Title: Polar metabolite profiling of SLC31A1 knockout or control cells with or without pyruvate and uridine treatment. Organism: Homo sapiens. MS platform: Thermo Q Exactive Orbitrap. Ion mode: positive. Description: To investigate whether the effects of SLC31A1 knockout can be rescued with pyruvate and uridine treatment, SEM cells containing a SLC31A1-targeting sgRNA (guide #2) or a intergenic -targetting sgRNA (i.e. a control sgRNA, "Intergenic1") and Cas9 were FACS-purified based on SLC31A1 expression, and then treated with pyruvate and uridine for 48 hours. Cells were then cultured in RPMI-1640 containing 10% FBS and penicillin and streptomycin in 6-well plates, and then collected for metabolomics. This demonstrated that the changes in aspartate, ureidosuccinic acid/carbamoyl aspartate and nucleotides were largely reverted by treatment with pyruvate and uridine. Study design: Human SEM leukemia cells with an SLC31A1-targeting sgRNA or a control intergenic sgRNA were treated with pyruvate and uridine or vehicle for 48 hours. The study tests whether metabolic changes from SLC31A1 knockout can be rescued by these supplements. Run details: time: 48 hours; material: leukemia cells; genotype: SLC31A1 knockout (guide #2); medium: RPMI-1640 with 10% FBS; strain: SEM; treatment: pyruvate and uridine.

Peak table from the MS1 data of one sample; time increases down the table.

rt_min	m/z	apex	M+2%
3.02	240.080	5.4e4	-
3.05	246.170	3.4e5	-
3.05	910.844	3.1e5	35
3.05	644.063	1.4e5	-
3.05	243.112	1.3e5	-
3.05	182.092	1.3e5	-
3.05	906.891	1.1e5	-
3.05	97.076	1.0e5	-
3.05	532.015	6.6e4	-
3.05	926.818	5.3e4	-
3.07	167.094	3.4e5	-
3.07	140.071	1.8e5	-
3.07	184.084	1.7e5	-
3.07	250.093	9.5e4	-
3.07	184.108	9.3e4	-
3.07	877.911	9.1e4	-
3.07	900.854	8.0e4	-
3.07	154.086	6.9e4	-
3.07	882.866	6.5e4	-
3.07	240.142	6.2e4	-
3.07	158.117	5.1e4	-
3.10	279.058	2.2e5	-
3.10	894.845	1.9e5	43
3.10	523.955	1.6e5	-
3.10	200.092	9.2e4	-
3.10	187.071	8.5e4	-
3.10	230.175	5.7e4	-
3.12	162.076	3.6e5	-
3.12	311.073	3.5e5	-
3.12	271.045	3.1e5	-
3.12	166.091	2.4e5	-
3.12	329.097	1.8e5	-
3.12	548.010	1.5e5	-
3.12	199.108	1.3e5	-
3.12	166.107	1.1e5	-
3.12	84.044	8.7e4	-
3.12	339.081	8.2e4	-
3.12	278.144	8.1e4	-
3.12	311.087	8.1e4	-
3.12	196.108	6.5e4	-
3.12	284.123	6.4e4	-
3.12	422.976	6.0e4	-
3.12	233.085	5.6e4	-
3.12	116.070	5.5e4	-
3.15	482.904	4.3e5	20
3.15	905.889	2.7e5	-
3.15	159.076	2.4e5	-
3.15	211.071	1.9e5	-
3.15	208.108	1.9e5	-
3.15	139.050	1.0e5	-
3.15	287.123	9.7e4	-
3.15	599.056	8.8e4	-
3.15	230.102	7.6e4	-
3.15	347.144	7.5e4	-
3.15	97.102	7.1e4	-
3.15	245.113	5.7e4	-
3.17	327.117	1.5e5	-
3.17	255.097	1.0e5	-
3.17	138.079	9.0e4	-
3.17	268.118	7.6e4	-
3.17	285.107	7.5e4	-
3.17	298.110	7.3e4	-
3.17	199.071	7.0e4	-
3.17	263.069	6.7e4	-
3.17	205.082	6.4e4	-
3.17	524.957	6.4e4	-
3.17	253.118	6.3e4	-
3.17	205.090	5.5e4	-
3.19	126.055	2.9e5	-
3.19	259.128	1.4e5	-
3.19	232.118	1.2e5	-
3.19	288.070	8.9e4	-
3.19	147.076	7.9e4	-
3.19	187.060	7.5e4	-
3.19	685.014	7.4e4	-
3.19	224.055	5.8e4	-
3.19	469.905	4.4e4	-
3.22	120.068	4.1e5	-
3.22	302.050	3.0e5	-
3.22	202.071	2.6e5	-
3.22	245.065	2.2e5	-
3.22	193.078	1.9e5	-
3.22	169.061	1.8e5	-
3.22	119.060	1.7e5	-
3.22	124.039	1.6e5	-
3.22	144.065	1.3e5	-
3.22	158.081	1.3e5	-
3.22	138.055	1.3e5	-
3.22	382.069	1.2e5	-
3.22	217.070	1.1e5	-
3.22	294.108	1.1e5	-
3.22	243.097	8.9e4	-
3.22	226.118	7.9e4	-
3.22	194.084	7.5e4	-
3.22	259.092	7.5e4	-
3.22	547.059	7.4e4	-
3.22	284.040	7.3e4	-
3.22	385.047	6.3e4	-
3.22	227.212	6.3e4	-
3.22	174.102	5.3e4	-
3.22	160.133	5.1e4	-
3.24	846.896	2.8e5	-
3.24	211.088	1.9e5	-
3.24	213.098	1.0e5	-
3.24	377.162	7.7e4	-
3.24	315.088	7.5e4	-
3.24	245.194	6.5e4	-
3.24	327.034	6.3e4	-
3.24	487.003	6.1e4	-
3.24	124.076	5.0e4	-
3.27	373.122	2.1e5	-
3.27	165.066	2.1e5	-
3.27	185.026	2.1e5	-
3.27	260.076	1.3e5	-
3.27	154.073	1.1e5	-
3.27	135.055	9.4e4	-
3.27	142.050	9.0e4	-
3.27	108.068	8.3e4	-
3.27	412.935	8.0e4	-
3.27	242.066	7.2e4	-
3.27	292.092	6.0e4	-
3.27	114.055	5.7e4	-
3.27	163.133	4.7e4	-
3.29	152.070	3.3e5	-
3.29	323.103	2.7e5	-
3.29	269.113	2.1e5	-
3.29	360.111	2.1e5	-
3.29	177.066	1.7e5	-
3.29	306.081	1.1e5	-
3.29	187.099	9.1e4	-
3.29	107.060	8.3e4	-
3.29	80.049	6.5e4	-
3.29	381.019	5.9e4	-
3.29	164.055	5.1e4	-
3.29	193.133	5.1e4	-
3.32	480.948	4.8e4	-
3.34	452.321	5.7e4	-
3.34	745.553	5.0e4	-
3.34	115.039	4.6e4	-
3.34	241.150	4.4e4	-
3.34	128.034	4.1e4	-
3.37	341.096	2.3e5	-
3.37	131.034	2.0e5	-
3.37	235.007	1.0e5	-
3.37	721.501	5.4e4	-
3.37	308.097	4.7e4	-
3.37	211.169	4.2e4	-
3.37	241.118	4.2e4	-
3.39	171.076	3.0e5	-
3.39	234.133	1.3e5	-
3.39	185.027	1.1e5	-
3.39	377.144	9.8e4	-
3.42	95.060	1.4e5	-
3.42	270.315	1.1e5	-
3.42	256.965	5.8e4	-
3.42	428.949	5.8e4	-
3.42	169.069	5.3e4	-
3.42	375.090	5.1e4	-
3.42	334.076	5.0e4	-
3.42	326.105	4.2e4	-
3.42	127.050	4.2e4	-
3.44	153.066	1.6e5	-
3.44	210.092	7.0e4	-
3.44	342.100	4.9e4	-
3.44	139.039	4.0e4	-
3.44	136.039	3.5e4	-
3.46	128.090	1.4e5	-
3.46	226.074	3.9e4	-
3.46	141.139	3.1e4	-
3.49	257.065	2.2e5	-
3.49	449.967	1.7e5	-
3.49	150.055	1.1e5	-
3.49	270.061	6.2e4	-
3.49	187.079	6.2e4	-
3.49	310.110	4.2e4	-
3.49	283.092	4.0e4	-
3.49	230.248	3.9e4	-
3.51	869.936	9.4e4	-
3.51	109.076	5.8e4	-
3.51	111.493	5.0e4	-
3.51	294.115	3.4e4	-
3.54	876.915	7.3e4	-
3.54	160.060	4.7e4	-
3.54	482.404	4.3e4	-
3.54	322.102	3.8e4	-
3.54	272.087	3.7e4	-
3.54	255.207	3.3e4	-
3.54	90.547	3.1e4	-
3.56	251.047	3.8e4	-
3.56	157.170	3.7e4	-
3.59	274.092	4.5e4	-
3.59	298.110	3.6e4	-
3.64	403.303	4.3e4	-
3.64	242.284	3.0e4	-
3.66	258.074	2.1e5	-
3.66	154.050	1.8e5	-
3.66	446.227	5.4e4	-
3.66	199.027	4.7e4	-
3.66	137.046	3.8e4	-
3.66	209.102	3.3e4	-
3.68	230.066	3.2e5	-
3.68	229.118	1.4e5	-
3.68	178.050	8.4e4	-
3.68	265.062	8.3e4	-
3.68	257.186	8.2e4	-
3.68	431.091	5.0e4	-
3.68	179.064	3.8e4	-
3.68	245.194	3.6e4	-
3.68	356.107	3.4e4	-
3.68	247.088	3.0e4	-
3.71	843.939	1.5e5	-
3.71	150.112	1.1e5	-
3.71	772.612	4.0e4	-
3.71	241.150	3.9e4	-
3.71	315.174	2.8e4	-
3.73	268.104	3.0e5	-
3.73	411.942	9.3e4	-
3.73	215.066	6.1e4	-
3.73	199.071	4.4e4	-
3.73	197.128	4.0e4	-
3.73	212.149	3.3e4	-
3.73	140.126	3.2e4	-
3.76	449.980	5.3e4	-
3.78	842.943	1.9e5	-
3.78	179.081	1.5e5	-
3.78	90.108	8.9e4	-
3.78	260.084	6.2e4	-
3.78	487.004	4.3e4	-
3.78	90.091	4.3e4	-
3.78	118.065	3.8e4	-
3.78	414.231	3.6e4	-
3.78	830.901	3.5e4	-
3.78	207.124	3.4e4	-
3.78	161.165	3.4e4	-
3.78	482.404	3.4e4	-
3.78	782.561	3.2e4	-
3.78	203.062	3.1e4	-
3.78	227.066	3.0e4	-
3.81	151.086	2.8e5	-
3.81	257.112	4.2e4	-
3.81	193.061	3.6e4	-
3.81	248.076	3.3e4	-
3.81	185.026	3.1e4	-
3.81	124.076	2.9e4	-
3.83	270.097	1.3e5	-
3.83	445.935	5.9e4	-
3.83	206.083	4.2e4	-
3.83	228.232	4.0e4	-
3.86	369.108	6.1e4	-
3.86	269.076	5.5e4	-
3.86	247.088	3.1e4	-
3.86	502.004	2.9e4	-
3.88	143.154	3.6e4	-
3.88	281.139	2.8e4	-
3.91	259.081	4.1e5	-
3.91	335.006	5.0e4	-
3.91	445.727	4.4e4	-
3.91	152.090	3.7e4	-
3.91	116.070	3.2e4	-
3.91	156.102	2.8e4	-
3.93	285.053	6.0e4	-
3.93	168.089	5.6e4	-
3.93	237.087	4.2e4	-
3.93	417.017	3.9e4	-
3.93	155.106	3.1e4	-
3.96	376.258	7.1e4	-
3.96	240.086	5.7e4	-
3.96	230.102	3.3e4	-
3.96	203.062	2.9e4	-
3.98	243.061	6.2e4	-
3.98	146.045	5.9e4	-
3.98	188.128	4.5e4	-
3.98	681.476	4.2e4	-
3.98	277.200	3.2e4	-
3.98	351.081	3.2e4	-
3.98	759.564	3.2e4	-
3.98	312.114	3.1e4	-
3.98	809.582	2.9e4	-
3.98	136.039	2.8e4	-
4.00	157.097	4.0e5	-
4.00	89.996	3.7e5	-
4.00	174.076	2.7e5	-
4.00	257.063	2.5e5	-
4.00	176.092	9.4e4	-
4.00	185.165	4.0e4	-
4.00	384.293	3.5e4	-
4.00	159.113	3.3e4	-
4.00	136.112	2.8e4	-
4.00	225.087	2.8e4	-
4.03	164.055	7.4e4	-
4.03	298.102	3.5e4	-
4.03	209.153	3.4e4	-
4.03	326.252	3.4e4	-
4.03	438.376	3.3e4	-
4.03	231.069	2.8e4	-
4.05	491.982	1.2e5	-
4.05	214.118	3.3e4	-
4.08	413.993	2.7e5	-
4.08	137.071	2.0e5	-
4.08	257.058	8.9e4	-
4.08	137.059	4.7e4	-
4.10	782.562	5.1e4	-
4.10	904.584	3.7e4	-
4.13	157.049	5.9e4	-
4.13	157.133	4.1e4	-
4.13	113.023	3.1e4	-
4.13	200.103	3.0e4	-
4.15	810.002	9.8e4	-
4.15	774.629	3.4e4	-
4.18	257.184	6.5e4	-
4.18	252.098	6.0e4	-
4.18	870.939	5.5e4	-
4.18	210.133	5.2e4	-
4.18	90.218	5.0e4	-
4.18	90.547	3.3e4	-
4.20	286.091	1.6e5	-
4.20	796.615	4.1e4	-
4.20	219.057	2.8e4	-
4.23	256.965	5.5e4	-
4.23	753.553	4.6e4	-
4.23	262.201	4.1e4	-
4.23	185.083	3.3e4	-
4.23	735.568	3.1e4	-
4.25	393.285	1.5e5	-
4.25	128.034	7.3e4	-
4.25	257.188	4.6e4	-
4.25	347.107	4.1e4	-
4.25	744.549	3.9e4	-
4.25	784.576	3.7e4	-
4.25	403.303	3.6e4	-
4.25	166.072	3.2e4	-
4.25	706.532	2.9e4	-
4.27	286.139	5.3e4	-
4.27	148.087	4.9e4	-
4.27	306.081	4.6e4	-
4.27	332.148	4.1e4	-
4.27	403.003	3.7e4	-
4.27	774.592	3.4e4	-
4.27	168.089	3.3e4	-
4.30	215.102	2.9e5	-
4.30	218.138	8.1e4	-
4.30	246.097	5.4e4	-
4.30	365.089	4.1e4	-
4.30	207.124	3.1e4	-
4.30	154.044	3.1e4	-
4.32	115.069	5.5e4	-
4.35	120.065	3.7e5	-
4.35	144.982	2.4e5	-
4.35	414.033	1.9e5	-
4.35	210.043	7.7e4	-
4.35	442.036	6.3e4	-
4.35	115.086	4.0e4	-
4.35	245.065	3.2e4	-
4.37	184.108	7.8e4	-
4.37	576.002	5.3e4	-
4.37	256.968	4.2e4	-
4.37	330.117	3.8e4	-
4.37	272.076	3.1e4	-
4.37	256.082	3.0e4	-
4.37	281.098	3.0e4	-
4.37	457.144	2.9e4	-
4.40	414.234	4.2e4	-
4.42	245.077	4.0e4	-
4.42	180.065	4.0e4	-
4.42	813.678	3.5e4	-
4.45	125.071	4.0e5	-
4.45	108.044	4.3e4	-
4.45	229.154	4.1e4	-
4.45	136.112	3.3e4	-
4.47	158.117	1.7e5	-
4.47	193.143	3.1e4	-
4.50	212.103	2.3e5	-
4.50	89.995	1.2e5	-
4.50	167.093	3.0e4	-
4.52	187.180	1.7e5	-
4.52	230.113	1.0e5	-
4.52	113.034	4.9e4	-
4.52	182.092	4.1e4	-
4.52	287.087	3.5e4	-
4.52	168.123	2.9e4	-
4.55	124.087	2.4e5	-
4.55	257.185	2.9e4	-
4.55	140.034	2.9e4	-
4.57	237.169	3.8e4	-
4.60	240.142	3.0e4	-
4.60	208.108	2.9e4	-
4.62	482.403	3.1e4	-
4.65	338.341	3.7e4	-
4.65	215.074	3.4e4	-
4.65	310.110	3.3e4	-
4.65	205.070	3.2e4	-
4.65	400.253	3.1e4	-
4.67	128.101	2.3e5	-
4.67	544.033	2.3e5	12
4.67	149.064	1.4e5	-
4.67	202.090	9.7e4	-
4.67	810.033	8.1e4	-
4.67	413.781	6.9e4	-
4.67	380.963	5.9e4	-
4.67	90.219	3.9e4	-
